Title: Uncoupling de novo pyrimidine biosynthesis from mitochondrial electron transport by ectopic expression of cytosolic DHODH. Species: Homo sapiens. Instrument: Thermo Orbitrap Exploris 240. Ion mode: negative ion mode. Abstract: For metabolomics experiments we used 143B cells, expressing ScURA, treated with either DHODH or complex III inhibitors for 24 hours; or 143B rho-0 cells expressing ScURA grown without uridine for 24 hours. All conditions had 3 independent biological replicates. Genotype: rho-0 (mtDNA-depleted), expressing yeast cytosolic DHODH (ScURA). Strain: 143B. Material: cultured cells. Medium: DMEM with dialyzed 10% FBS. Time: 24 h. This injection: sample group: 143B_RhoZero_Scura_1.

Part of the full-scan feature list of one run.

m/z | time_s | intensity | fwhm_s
241.217 | 1168 | 4.2e5 | 10
226.862 | 1169 | 5.3e5 | 27
205.160 | 1170 | 2.3e5 | 36
60.987 | 1171 | 5.9e5 | 9
162.982 | 1172 | 2.0e5 | 17
80.012 | 1172 | 1.9e5 | 11
61.000 | 1174 | 5.8e5 | 12
157.087 | 1174 | 2.0e5 | 29
165.041 | 1174 | 1.9e5 | 12
169.098 | 1174 | 1.3e5 | 8
101.024 | 1175 | 3.6e5 | 9
290.029 | 1175 | 1.4e5 | 7
281.161 | 1176 | 2.0e5 | 21
185.155 | 1176 | 1.6e5 | 6
61.000 | 1177 | 5.8e5 | 6
143.108 | 1177 | 1.5e5 | 7
269.249 | 1179 | 2.1e5 | 26
400.867 | 1180 | 2.2e5 | 29
226.865 | 1181 | 4.3e5 | 8
294.904 | 1181 | 2.0e5 | 30
325.185 | 1181 | 1.4e5 | 11
185.118 | 1183 | 2.2e5 | 22
87.045 | 1184 | 1.9e5 | 5
184.968 | 1184 | 1.8e5 | 9
131.071 | 1185 | 2.3e5 | 11
285.271 | 1186 | 1.4e5 | 16
199.134 | 1187 | 2.2e5 | 13
143.071 | 1188 | 2.3e5 | 23
237.134 | 1191 | 2.0e5 | 15
185.155 | 1191 | 1.8e5 | 4
87.045 | 1194 | 1.8e5 | 14
61.000 | 1196 | 5.9e5 | 9
269.249 | 1196 | 2.2e5 | 24
117.019 | 1197 | 3.2e5 | 47
60.009 | 1197 | 2.3e5 | 42
131.071 | 1197 | 1.9e5 | 7
271.228 | 1197 | 1.7e5 | 9
205.160 | 1198 | 2.3e5 | 56
89.043 | 1198 | 2.1e5 | 78
310.878 | 1199 | 1.4e5 | 9
206.950 | 1200 | 2.5e5 | 16
60.987 | 1201 | 7.3e5 | 19
140.978 | 1202 | 1.7e5 | 10
294.904 | 1203 | 1.7e5 | 8
146.966 | 1203 | 1.6e5 | 15
169.098 | 1203 | 1.4e5 | 9
188.939 | 1204 | 4.6e5 | 24
235.121 | 1204 | 3.5e5 | 12
417.975 | 1205 | 1.5e5 | 13
60.986 | 1206 | 7.5e5 | 10
325.184 | 1206 | 1.9e5 | 18
68.996 | 1206 | 1.4e5 | 14
244.906 | 1207 | 2.2e5 | 21
238.128 | 1207 | 1.7e5 | 23
87.045 | 1209 | 1.9e5 | 14
325.185 | 1213 | 2.1e5 | 38
131.071 | 1213 | 1.5e5 | 13
285.271 | 1215 | 2.0e5 | 13
74.025 | 1215 | 1.6e5 | 11
60.981 | 1216 | 2.0e5 | 30
73.030 | 1217 | 5.1e5 | 36
185.155 | 1217 | 1.6e5 | 13
213.150 | 1225 | 2.1e5 | 16
68.996 | 1225 | 2.0e5 | 20
226.864 | 1227 | 5.4e5 | 7
294.904 | 1228 | 1.6e5 | 16
61.000 | 1230 | 5.6e5 | 6
115.076 | 1231 | 2.1e5 | 9
143.071 | 1232 | 1.8e5 | 12
184.968 | 1233 | 1.4e5 | 9
285.271 | 1234 | 1.3e5 | 9
165.041 | 1235 | 2.1e5 | 36
85.030 | 1236 | 2.5e5 | 79
146.966 | 1236 | 2.5e5 | 27
178.903 | 1236 | 1.7e5 | 10
290.029 | 1238 | 1.3e5 | 11
237.134 | 1240 | 2.4e5 | 15
185.155 | 1240 | 1.9e5 | 12
311.169 | 1241 | 2.4e5 | 8
87.009 | 1242 | 2.7e5 | 5
60.999 | 1244 | 5.4e5 | 5
61.005 | 1247 | 1.8e5 | 11
60.999 | 1248 | 5.1e5 | 8
281.161 | 1249 | 1.8e5 | 22
169.098 | 1249 | 1.4e5 | 13
157.087 | 1250 | 3.0e5 | 17
294.904 | 1251 | 1.9e5 | 11
61.003 | 1252 | 2.7e5 | 11
206.950 | 1252 | 2.2e5 | 10
166.994 | 1252 | 2.0e5 | 11
60.009 | 1253 | 2.7e5 | 68
87.009 | 1253 | 1.9e5 | 13
205.160 | 1254 | 1.8e5 | 22
199.134 | 1254 | 1.2e5 | 8
60.990 | 1256 | 5.5e5 | 5
226.864 | 1256 | 4.7e5 | 21
237.134 | 1256 | 1.8e5 | 12
185.155 | 1257 | 1.4e5 | 23
60.986 | 1258 | 5.4e5 | 9
61.000 | 1258 | 5.3e5 | 8
297.244 | 1259 | 3.4e5 | 19
185.118 | 1259 | 2.4e5 | 28
68.996 | 1259 | 1.8e5 | 10
244.906 | 1259 | 1.4e5 | 8
165.041 | 1262 | 1.4e5 | 13
377.982 | 1263 | 1.4e5 | 17
290.029 | 1264 | 1.2e5 | 8
294.904 | 1266 | 2.0e5 | 7
60.999 | 1267 | 7.1e5 | 7
61.004 | 1267 | 1.8e5 | 15
213.186 | 1269 | 1.8e5 | 11
204.913 | 1269 | 1.8e5 | 15
238.128 | 1270 | 1.9e5 | 13
166.994 | 1270 | 1.5e5 | 17
255.237 | 1271 | 2.6e5 | 7
87.009 | 1271 | 2.5e5 | 15
285.271 | 1272 | 2.2e5 | 25
244.906 | 1273 | 2.4e5 | 9
325.185 | 1273 | 1.9e5 | 12
169.098 | 1274 | 2.1e5 | 20
271.228 | 1274 | 1.4e5 | 5
312.011 | 1275 | 2.3e5 | 33
157.087 | 1276 | 2.1e5 | 23
140.978 | 1276 | 1.8e5 | 15
226.865 | 1278 | 4.2e5 | 9
290.029 | 1278 | 1.8e5 | 7
377.982 | 1278 | 1.8e5 | 8
143.108 | 1279 | 2.0e5 | 7
430.993 | 1279 | 1.6e5 | 9
165.041 | 1280 | 2.4e5 | 31
84.009 | 1282 | 2.5e5 | 22
281.161 | 1282 | 1.9e5 | 6
297.244 | 1284 | 2.6e5 | 67
89.043 | 1284 | 2.0e5 | 11
131.071 | 1284 | 1.7e5 | 11
178.903 | 1285 | 1.8e5 | 34
271.228 | 1285 | 1.3e5 | 5
85.030 | 1286 | 2.3e5 | 42
311.169 | 1289 | 2.1e5 | 11
68.996 | 1291 | 2.0e5 | 17
290.029 | 1291 | 1.9e5 | 12
143.108 | 1292 | 1.9e5 | 8
102.064 | 1295 | 2.0e5 | 9
166.994 | 1295 | 1.6e5 | 17
226.865 | 1296 | 2.8e5 | 9
169.098 | 1296 | 2.3e5 | 19
87.009 | 1298 | 2.0e5 | 19
226.862 | 1299 | 5.3e5 | 38
237.134 | 1301 | 2.2e5 | 24
157.087 | 1301 | 1.7e5 | 10
60.991 | 1302 | 1.3e6 | 5
61.000 | 1303 | 6.1e5 | 7
205.160 | 1303 | 2.0e5 | 11
185.118 | 1303 | 2.0e5 | 38
178.903 | 1304 | 2.0e5 | 10
311.169 | 1304 | 1.6e5 | 12
162.982 | 1306 | 1.8e5 | 12
294.904 | 1307 | 1.4e5 | 14
169.098 | 1308 | 2.1e5 | 13
84.009 | 1309 | 2.7e5 | 23
60.986 | 1310 | 6.4e5 | 5
61.003 | 1310 | 2.1e5 | 10
85.030 | 1311 | 3.5e5 | 7
224.166 | 1311 | 1.8e5 | 13
60.968 | 1311 | 1.5e5 | 6
226.861 | 1312 | 3.9e5 | 6
244.906 | 1312 | 2.3e5 | 15
157.087 | 1312 | 1.9e5 | 16
237.134 | 1313 | 2.7e5 | 30
204.913 | 1313 | 2.0e5 | 11
131.071 | 1314 | 1.2e5 | 8
60.986 | 1316 | 6.4e5 | 10
143.071 | 1316 | 2.6e5 | 17
281.161 | 1316 | 1.4e5 | 9
325.184 | 1317 | 2.4e5 | 53
285.271 | 1317 | 2.1e5 | 10
166.994 | 1318 | 1.5e5 | 27
60.991 | 1319 | 9.9e5 | 6
115.077 | 1320 | 2.0e5 | 15
213.186 | 1322 | 1.7e5 | 23
269.249 | 1323 | 2.0e5 | 23
68.996 | 1323 | 2.0e5 | 23
206.950 | 1324 | 1.6e5 | 13
244.906 | 1325 | 1.5e5 | 9
102.064 | 1325 | 1.2e5 | 7
121.030 | 1326 | 1.2e5 | 16
226.863 | 1327 | 5.6e5 | 36
311.169 | 1327 | 2.7e5 | 26
85.030 | 1328 | 2.4e5 | 19
178.903 | 1329 | 1.6e5 | 21
128.997 | 1330 | 2.8e5 | 16
290.029 | 1330 | 1.9e5 | 16
205.160 | 1333 | 2.0e5 | 26
140.978 | 1333 | 1.5e5 | 11
60.999 | 1334 | 5.9e5 | 9
60.987 | 1334 | 5.7e5 | 6
162.982 | 1334 | 2.0e5 | 20
157.087 | 1336 | 2.1e5 | 15
285.271 | 1337 | 2.3e5 | 17
339.199 | 1339 | 1.5e5 | 12
89.043 | 1340 | 2.8e5 | 42
312.011 | 1340 | 2.0e5 | 28
269.249 | 1349 | 2.0e5 | 33
185.155 | 1349 | 1.9e5 | 11
334.896 | 1350 | 2.5e5 | 12
143.071 | 1350 | 1.8e5 | 9
61.000 | 1352 | 7.2e5 | 15
87.045 | 1353 | 2.9e5 | 35
60.009 | 1354 | 2.4e5 | 71
213.150 | 1354 | 2.1e5 | 9
60.986 | 1355 | 5.6e5 | 8
235.122 | 1355 | 2.3e5 | 26
206.950 | 1355 | 2.1e5 | 14
169.098 | 1356 | 2.1e5 | 19
89.043 | 1356 | 2.1e5 | 11
68.996 | 1356 | 1.6e5 | 14
60.999 | 1357 | 5.6e5 | 9
61.005 | 1357 | 2.0e5 | 21
87.009 | 1358 | 1.9e5 | 13
199.000 | 1359 | 2.3e5 | 57
281.161 | 1362 | 1.7e5 | 7
238.128 | 1363 | 1.4e5 | 9
185.155 | 1363 | 1.3e5 | 9
143.071 | 1364 | 1.3e5 | 5
157.087 | 1366 | 2.6e5 | 14
178.903 | 1367 | 2.1e5 | 13
226.863 | 1368 | 5.0e5 | 17
167.058 | 1370 | 1.6e5 | 9
226.864 | 1378 | 4.8e5 | 5
